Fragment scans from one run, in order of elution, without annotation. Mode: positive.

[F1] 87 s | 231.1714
229.1543 100
229.2141 37
116.0685 34
229.1156 19
103.1329 18
132.0973 17
207.1448 16
203.9942 16
112.0284 16
109.0591 15
152.0785 15
208.1284 15
100.1154 14
159.9937 14
128.0716 14
183.1080 14
209.9067 13
215.0940 13
231.1714 13
128.9425 13
129.0849 13
149.0964 13

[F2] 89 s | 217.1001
217.1018 100
215.0650 83
187.1222 54
179.1199 48
128.0491 46
95.0803 45
145.1016 44
174.9913 44
199.1233 44
177.0074 42
215.0124 41
153.1432 38
133.9257 33
195.9903 29

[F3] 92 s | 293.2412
160.1316 100
293.2390 61
273.2180 23
188.0681 21
247.1100 17
161.1377 17
147.1153 15
112.9891 13
237.1691 13
136.9950 12
184.8792 12
275.1246 12
178.0854 12
252.8495 12
228.1774 11
254.2661 11
259.1737 11
139.0339 11
221.1138 11
147.0453 11
221.0280 11
123.0452 10

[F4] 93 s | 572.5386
526.5046 100
565.9563 55
510.9794 53
570.7913 53
421.2332 52
209.0715 49
543.4902 49
429.1618 44
564.3146 44
566.9700 41
295.1206 39
482.1244 39
483.0731 39
526.2166 39
273.9407 37
480.9932 37
541.7749 37
526.4494 36
513.9890 34
505.1162 33
291.1950 29
350.8601 28

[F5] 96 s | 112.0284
110.0591 100
100.5720 62

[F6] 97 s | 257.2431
239.0054 100
225.0225 92
197.0896 90
112.0222 87
237.2278 85
229.2193 84
128.9878 82
226.1461 82
135.1122 77
221.2202 77
255.0885 77
195.0580 72
241.1532 72
111.0815 70
149.0115 70
181.0468 70
189.0427 69
193.0894 69
215.0395 69
205.1611 67
255.2380 67
212.0547 66

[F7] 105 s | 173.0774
128.0694 100
130.9686 95
112.0600 81
155.1025 79
130.0977 78
155.0703 74
173.0783 67
132.0253 64
130.9982 60
170.9759 24

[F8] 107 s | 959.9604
959.9581 100
805.6166 39
925.0127 39
773.0419 31
436.5320 28
667.0562 28
183.1001 26
944.0192 25
903.4814 24
555.4235 24
828.2907 23
868.2436 23
883.0789 23
957.9697 20
518.1710 18
902.9192 16
776.8371 14
916.7385 5
382.3053 4

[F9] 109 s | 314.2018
149.0601 100
127.1232 59
162.0699 56
221.0309 50
295.1855 48
253.1216 44
270.0184 42
256.1164 41
298.2367 40
232.0902 39
179.0135 38
112.9891 37
163.1383 37
223.0505 36
223.0857 34
279.2432 34
203.9321 30
312.1960 30
273.2789 29
297.0864 29
297.1515 26
312.2664 25

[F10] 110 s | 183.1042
141.9560 100
140.0612 81
165.0632 77
169.9729 74
167.1152 68
170.0533 66
181.1180 65
125.9878 62
133.0266 62
165.0914 62
107.0812 59
152.0663 59
123.0739 57
155.0687 49
97.9664 43
113.9643 36
130.9300 30
112.9510 23
147.0815 23

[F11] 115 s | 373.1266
373.1288 100
116.0733 56
313.0512 54
291.9903 52
173.0774 49
161.0353 47
171.0958 46
334.9511 39
162.9627 37
353.2165 37
371.1803 37
203.9549 36
229.1495 35
234.0710 35
371.2263 34
95.0823 33
293.1307 33
357.2120 33
346.2564 32
358.1674 29
219.0647 27
249.1006 27

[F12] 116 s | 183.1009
183.1037 100
141.9574 92
125.0580 34
181.0787 29
165.1011 28
116.0089 25
159.9712 25
97.9664 23
119.0838 22
144.0010 21
141.0925 20
181.0692 20
97.0663 19
169.0815 19
108.0783 18
167.1049 17
142.9568 15
181.0621 14
126.1197 12
168.8435 10
144.0177 5

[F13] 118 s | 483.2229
223.0922 100
481.2335 93
94.0411 61
407.1383 61
407.9579 61
434.1488 60
283.1592 58
181.0591 56
280.1653 56
364.9262 53
264.1089 51
273.1442 51
309.1338 49
369.2198 49
480.2866 49
239.1164 48
254.9934 48
483.2264 48
387.0443 46
481.0589 46
395.1246 44
417.1463 44

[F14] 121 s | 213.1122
213.1139 100
167.0097 96
110.0028 89
116.0582 85
167.0508 84
211.1330 84
183.1027 78
193.0203 75
211.1052 73
105.9985 60
133.0978 49
88.1155 9

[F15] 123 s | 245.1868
245.1888 100
187.0970 86
190.1197 55
242.0149 55
243.2332 46
153.0866 43
165.0812 43
156.0385 42
167.0689 41
243.0656 41
211.1313 40
164.1491 33
229.2217 32
172.8680 27
163.0189 23

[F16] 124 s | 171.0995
171.1005 100
169.0487 46
110.9777 27
159.0261 26
125.0540 26
152.9635 26
137.0579 21
141.0618 20
126.0660 18

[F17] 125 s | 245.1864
189.0537 100
204.9338 86
139.1113 80
201.0434 66
183.1243 63
243.0873 63
132.0826 62
183.0274 62
164.9763 58
126.0280 54
199.1793 54
185.2121 42

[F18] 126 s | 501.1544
501.1563 100
441.0763 26
316.1470 26
310.1247 24
319.1905 24
374.1423 24
304.0700 24
412.4198 24
498.1490 24
148.1188 23
220.9953 22
228.9385 22
113.8602 22
415.9234 22
137.0657 21
263.1522 21
494.8717 21
96.0844 20
277.1054 20
159.0763 19
208.9880 19
173.1114 18

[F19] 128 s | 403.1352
403.1401 100
166.0697 58
227.0932 45
343.1174 45
266.0334 44
265.0799 42
401.2818 42
114.9587 40
213.0849 40
159.0913 39
388.2274 39
396.1931 39
384.6710 38
401.2163 38
344.1190 37
356.2601 36
251.0455 35
285.1440 35
288.0213 35
150.1726 34
167.0920 34
307.1387 33

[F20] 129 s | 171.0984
171.0965 100
169.0503 34
111.0044 33
144.0010 18
160.0342 18
109.0218 15
126.0616 15
126.0258 15
112.0159 14
125.0905 14
143.1091 13
109.0717 10
125.0558 10
90.8985 9

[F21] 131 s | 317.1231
263.0858 100
223.0959 88
209.0808 88
197.0784 67
167.0689 65
281.0981 61
251.0917 58
129.1031 50
164.0522 43
102.0867 41
302.9016 41
159.1121 39
169.0530 39
224.0563 39
135.0796 38
98.8569 38
127.0534 38
191.0732 38
236.0639 38
107.0462 37
295.1513 37
152.0418 36

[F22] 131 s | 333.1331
167.0701 100
330.8626 53
108.8888 52
122.0317 45
182.0889 44
211.0763 44
155.0679 43
173.1349 43
181.0108 43
288.1362 43
151.0397 41
134.0432 40
331.2279 40
314.1720 39
247.9898 38
267.1090 38
221.0782 38
129.0647 37
176.0857 37
259.0677 37
153.0518 36
324.6648 36

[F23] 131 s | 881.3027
501.1576 100
397.1366 45
108.0183 43
722.0139 42
499.1046 38
326.1978 37
403.1282 36
878.3008 36
790.2018 35
836.9568 35
185.0145 34
587.1013 32
656.0812 32
120.0806 31
236.0211 31
527.0889 30
465.7686 29
123.0540 28
502.1827 28
733.1532 28
385.9486 26
505.1654 26

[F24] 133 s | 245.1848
245.1879 100
199.1890 42
203.0039 40
216.0528 39
210.0310 35
74.9201 34
185.0822 34
201.1395 34
214.0710 32
145.0586 32
160.9949 32
206.1123 30
116.0668 29
243.1557 29
202.1880 28
169.1178 26
127.0669 26
137.0556 25
95.0435 11

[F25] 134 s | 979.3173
501.1551 100
347.1348 26
502.1612 26
245.0775 23
197.0646 20
767.6070 20
234.9949 19
922.0054 19
98.9222 18
661.1380 18
714.7648 18
497.2124 17
503.1439 17
387.0247 16
502.2979 16
266.2284 16
818.7077 15
283.0543 15
402.1579 15
317.0786 14
198.0913 14
411.1196 14

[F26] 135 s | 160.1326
160.1306 100
115.7391 34
111.5404 30
129.2254 27
143.0283 26
141.0926 22

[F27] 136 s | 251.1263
251.1246 100
137.0602 24
202.8110 23
217.0983 22
190.0593 21
116.8507 21
159.1189 21
128.0604 20
249.1476 19
110.0717 19
164.8460 17
231.0150 17
193.0840 16
206.0150 16
229.0680 16
232.0811 16
249.1162 15
249.0660 15
152.0001 7
181.0858 7
207.7584 5

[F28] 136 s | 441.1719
441.1677 100
239.0670 22
297.1584 21
340.1983 20
176.1015 19
185.0443 19
258.0886 19
213.8846 18
416.6990 17
420.8777 17
167.0715 16
185.0740 16
209.0830 16
269.1100 16
93.0439 16
357.1811 16
129.1031 16
291.0388 14
138.0639 14
233.1283 14
205.0193 14
381.1194 14

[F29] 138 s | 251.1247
251.1253 100
238.0955 37
137.0648 32
196.1046 32
208.1343 32
129.0307 31
117.0897 28
243.1245 28
191.0621 25
102.9593 23
235.1168 23
125.0601 20
214.0709 4
160.1335 3

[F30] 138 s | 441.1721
441.1735 100
127.0377 19
228.0540 17
204.0801 17
263.0876 16
229.0830 16
439.1789 16
439.2182 16
256.0908 15
221.0101 15
318.0536 15
401.1724 15
371.2452 14
281.1025 14
404.1076 14
354.1970 14
374.0807 14
207.1105 13
232.1144 13
251.1054 13
420.2165 13
387.1263 12

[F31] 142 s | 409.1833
409.1863 100
366.9211 34
381.2167 32
407.2320 30
365.2798 30
211.1140 28
393.9820 28
177.1147 27
391.1822 27
406.8652 27
172.1100 26
358.0883 26
359.8678 26
337.1512 25
293.1103 25
251.1245 24
104.0487 24
381.1817 24
188.8814 23
213.9575 23
379.2181 23
385.4289 23

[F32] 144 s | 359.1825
251.1246 100
232.0752 84
115.0335 76
201.1028 74
233.1528 74
322.2454 70
243.1383 69
314.7863 69
163.0800 68
357.1872 66
213.1596 65
250.0816 65
357.1588 65
91.0561 62
211.0881 59
169.1334 58
236.1252 58
265.1141 58
105.0418 57
268.1414 57
343.0680 57
343.2302 57

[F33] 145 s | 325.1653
325.1618 100
323.1479 52
265.1169 46
322.1560 31
195.0999 27
295.9659 23
303.2934 22
258.7863 22
267.2849 21
115.0314 21
257.1496 21
113.0717 19
141.9805 19
208.9537 19
226.1497 19
183.1056 19
234.9126 19
224.1101 18
311.2195 18
207.1279 18
305.2062 17
216.1406 16

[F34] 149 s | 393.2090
393.2102 100
115.0570 15
91.0542 15
228.1293 13
177.0246 13
351.8601 13
209.0863 12
228.0933 12
377.1398 12
120.0785 12
199.0674 12
278.1536 12
307.0692 12
261.1448 11
311.1671 11
221.0754 11
242.1513 10
347.1460 10
382.3445 10
103.1169 10
182.0756 10
256.1006 10

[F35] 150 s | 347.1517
175.0739 100
314.1654 96
138.0594 86
120.0283 82
205.1477 78
249.0536 76
167.0704 75
257.0219 75
187.1485 74
211.0723 74
339.2375 74
182.0729 71
210.0656 71
236.1160 71
272.1291 71
317.1363 71
204.0886 69
240.0807 68
231.8236 65
281.1490 65
154.0659 64
277.0859 64

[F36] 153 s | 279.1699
279.1683 100
266.0725 68
194.0338 57
165.0556 54
277.0923 54
167.0896 51
257.1527 50
120.0566 47
129.0557 47
166.0856 46
171.0047 46
189.1359 46
165.0914 45
120.0782 41
123.0430 41
163.0952 39
187.0804 39
178.1252 38
141.1209 37
263.1233 34
131.0713 33
161.1212 33

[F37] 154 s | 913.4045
467.1902 100
468.1907 49
906.6314 32
221.9314 28
728.4028 26
297.1585 26
370.0577 26
525.7283 26
133.0083 25
305.3557 25
913.3917 25
450.0795 24
429.1290 24
469.1984 24
782.4058 24
562.2552 22
272.1616 22
554.2191 22
793.9045 22
213.1053 21
434.0409 21
467.2475 21

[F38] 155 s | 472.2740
136.0764 100
469.2511 97
454.9481 96
340.1984 82
366.1970 80
470.7318 80
291.1237 76
467.0108 76
157.1069 73
225.1540 73
312.8435 73
467.4884 72
263.1361 70
319.1017 70
455.2524 70
339.0797 69
267.1419 68
299.1517 65
271.1381 63
381.1739 63
470.2249 63
142.0919 62

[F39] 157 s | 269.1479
267.1560 100
267.1172 53
109.0966 52
137.0578 38
229.2092 38
205.1988 34
230.8638 32
230.2262 32
239.0390 32
222.1655 29
251.1334 29
135.0520 28
226.8474 27
132.9830 26
187.0966 26
207.0647 24
211.2078 24
241.0590 24
252.1220 22
255.2348 22
112.9679 21
125.0624 21

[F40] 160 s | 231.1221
157.0867 100
231.1234 64
160.1323 55
214.1174 28
221.0988 28
215.1321 27
208.9736 27
213.1023 27
157.1367 26
169.1125 26
131.0780 25
104.8602 24
144.9602 22
189.9523 22
125.0913 22
213.1604 22
216.1287 21
128.9493 21
161.1413 16
173.9582 15
183.1000 15

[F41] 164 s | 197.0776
117.0659 100
197.0802 100
179.0479 93
166.8476 85
166.1388 84
106.0579 80
179.0985 80
121.0683 76
195.1107 69
154.9662 67
138.0989 64
162.8155 24
164.0572 22

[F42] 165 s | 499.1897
499.1954 100
267.1541 21
151.0381 21
320.0917 16
469.2108 16
188.0833 15
488.6660 15
480.4909 14
392.1664 13
410.6834 13
191.1225 12
208.0424 12
249.1223 12
217.0718 12
293.1475 12
487.1669 12
255.1234 12
343.1043 12
189.0891 12
205.0647 12
139.0337 11
147.0838 11

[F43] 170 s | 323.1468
321.1293 100
323.1472 65
268.9009 60
281.0819 56
306.8387 53
173.9529 52
141.8855 50
165.0913 50
283.1612 50
321.0706 49
307.1665 47
79.0746 45
321.2418 44
161.1236 43
261.0416 42
290.0921 42
307.1177 42
278.0703 41
280.0685 41
313.7098 40
320.7390 37
205.1132 36

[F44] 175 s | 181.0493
181.0481 100
140.9482 16
141.9583 10
124.0074 9
141.9783 9
164.9456 8
107.0132 8
108.0513 8
91.0522 7
138.0288 7
153.0558 7
85.9228 6
121.1582 6
150.9688 6
165.0862 3
123.0098 3

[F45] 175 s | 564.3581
547.3292 100
287.1267 65
506.1542 46
441.5110 44
514.1016 43
152.0418 42
142.1322 41
133.0863 40
353.1938 40
159.0913 38
181.0509 38
509.7651 38
107.0482 38
220.1204 38
379.1519 38
432.1643 38
183.0596 36
237.0050 36
387.1497 36
134.0869 35
393.1525 35
139.0361 34

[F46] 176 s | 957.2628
505.1266 100
506.1242 85
533.1661 76
846.9123 63
894.9886 60
535.1547 57
702.7262 56
326.1007 53
954.0496 51
372.1661 49
181.0509 47
828.3936 47
461.2309 46
343.1892 45
575.2169 45
953.7607 45
369.2500 44
250.1192 43
300.0368 43
339.3288 43
385.1864 43
221.0545 41

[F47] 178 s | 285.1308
285.1286 100
283.1486 17
277.1356 16
244.9966 15
223.0983 14
190.1309 13
283.1147 13
129.0679 13
177.1624 13
225.0676 13
240.2689 12
114.0218 12
125.0959 12
223.1369 11
239.2612 11
253.0079 11
195.0054 11
227.1565 11
260.0943 10
191.0954 10
211.0939 10
195.1917 10

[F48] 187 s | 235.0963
217.0886 100
125.0937 68
207.0792 60
115.0549 57
215.1411 56
139.1067 54
131.0007 51
85.1002 50
164.9867 49
174.0591 47
202.0777 46
233.0920 46
159.1191 44
123.0806 43
233.1163 43
173.0649 42
192.0457 41
197.1150 41
203.0720 39
205.0891 39
129.0625 36
177.0829 36

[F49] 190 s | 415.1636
415.1660 100
227.0603 51
245.0655 42
101.0037 33
171.1114 32
330.1243 32
75.8793 31
244.1126 31
175.1232 30
396.2449 30
145.0649 30
407.2387 30
213.0531 29
307.1703 29
125.0959 28
315.0935 28
347.1830 28
401.1488 28
255.1714 27
235.0896 27
240.1300 27
413.2592 27

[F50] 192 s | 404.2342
219.1281 100
197.1121 93
309.2036 91
371.1265 85
372.1202 84
371.2054 83
254.1486 80
395.2275 80
387.2282 77
283.0374 75
209.0571 74
186.0908 72
221.1404 72
133.0818 70
297.1653 67
305.1122 65
369.1966 64
391.1235 64
107.0421 62
175.1020 62
330.0988 62
389.1339 62

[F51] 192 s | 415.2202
415.2186 100
384.7466 82
413.2433 82
302.2162 80
252.8558 72
322.3437 71
405.2328 70
289.0695 68
95.8777 67
303.0957 66
313.0829 66
323.2320 66
355.1642 66
413.2747 66
220.0378 64
296.8943 64
248.1779 63
111.0763 62
111.8874 62
173.0721 62
396.2430 62
133.1001 61

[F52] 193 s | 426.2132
426.2156 100
378.7027 28
164.8460 24
265.1156 24
415.2190 23
423.1331 22
354.1522 21
411.6644 21
157.0645 21
350.1857 21
424.1820 21
424.6549 21
424.2093 21
330.1458 20
367.2222 20
237.0526 19
416.7234 19
138.0803 19
310.1353 19
411.1396 19
423.2121 19
111.0427 19

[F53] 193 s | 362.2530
326.2324 100
251.2022 50
295.0727 39
207.9593 34
117.0746 33
206.0722 33
206.1179 33
165.0888 32
277.0922 32
327.2429 31
181.0411 31
228.0631 31
245.0057 30
275.2070 30
137.0648 29
243.1215 29
189.0181 29
326.2661 29
249.1508 28
345.1314 28
87.9232 27
204.0799 27

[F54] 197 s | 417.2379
417.2415 100
210.1129 59
243.1588 42
397.2557 38
232.1387 37
414.7270 36
267.1546 34
300.1129 33
225.0763 31
282.1475 31
179.1014 30
221.1315 30
298.1783 30
395.2431 30
187.0777 30
306.1734 30
403.2002 30
181.0484 29
370.1265 29
133.0864 29
376.1624 29
415.1260 29

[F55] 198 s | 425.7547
417.2355 100
331.0939 56
366.1627 56
387.1107 55
417.7479 50
329.0816 47
273.0355 46
277.0856 46
377.1163 46
181.0483 43
239.1748 43
418.2443 42
127.1118 41
321.1706 41
304.2055 41
334.0811 41
377.1588 41
265.1609 39
292.0616 39
382.0913 39
406.3032 39
407.2505 39

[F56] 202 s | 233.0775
233.0776 100
179.0721 28
201.0970 25
186.7783 25
161.0504 24
193.9977 22
144.0630 21
205.0107 20
199.1178 20
151.0715 18
190.9659 18
132.0849 17
217.1541 15
192.9706 12

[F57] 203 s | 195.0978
195.0965 100
163.9911 33
177.0537 31
177.0855 25
177.0034 24
152.9684 23
161.0630 22
151.1034 21
139.0385 16
102.1370 8

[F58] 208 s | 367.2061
367.2095 100
251.1237 31
365.1958 28
307.7846 19
167.0664 19
365.2312 19
276.2119 18
331.1955 18
96.0942 18
114.9716 18
309.1637 18
310.1740 18
352.9287 18
291.1442 17
143.0663 16
208.0685 16
314.1404 16
337.1184 16
208.1030 16
235.0743 16
350.1934 16
181.0190 15

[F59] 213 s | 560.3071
557.8287 100
560.3085 92
558.3322 84
305.1819 35
518.5294 29
557.7388 29
298.1338 28
331.1231 27
427.0536 26
520.5391 26
281.1356 25
513.2270 25
520.9478 25
283.0644 25
335.1479 25
546.1757 25
556.9353 23
219.0942 23
557.9174 22
183.0652 21
444.1458 21
360.6691 21

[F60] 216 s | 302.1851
258.1942 100
137.0585 99
251.2065 74
220.1353 70
209.1073 67
302.1807 67
258.2198 64
259.2474 64
207.1365 63
237.0683 63
173.0853 61
132.1055 60
211.0995 60
285.1375 60
139.0104 57
257.1048 56
152.0615 54
157.0670 54
208.0972 52
269.1297 50
287.1878 50
215.0856 49

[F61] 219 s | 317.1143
317.1164 100
107.0450 22
315.2297 19
125.1002 17
135.1145 16
201.0064 15
255.2317 15
315.1846 15
82.0705 15
108.0969 15
109.1091 15
300.1576 15
272.1253 14
291.0659 14
127.1432 14
231.0755 14
164.9840 13
243.1680 13
137.0974 13
151.0935 13
173.0145 13
98.9773 12

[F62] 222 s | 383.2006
383.2010 100
381.1920 42
381.2257 32
123.0407 24
206.9959 24
335.1366 24
267.0829 21
207.0618 21
84.9019 21
107.0490 21
273.1340 21
364.1126 20
211.1687 20
204.0428 19
249.0438 19
325.1927 19
349.1992 18
365.2300 18
293.2088 18
223.0920 17
364.2379 17
166.9222 17

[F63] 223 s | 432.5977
133.0832 100
397.2215 85
141.0121 57
225.0853 54
251.0425 54
217.0808 52
385.0968 49
243.1495 47
137.0579 46
221.1389 46
248.2156 46
177.1040 45
265.1448 44
338.1678 44
149.0917 43
172.0212 43
331.1918 43
208.0713 42
267.1384 42
401.1677 42
430.2169 42
153.1285 41

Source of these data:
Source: Homo sapiens
Instrument: maXis
Material: skin swab
Clinical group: healthy
Method: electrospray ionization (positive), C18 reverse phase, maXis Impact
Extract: ethanol-water (1:1)
Data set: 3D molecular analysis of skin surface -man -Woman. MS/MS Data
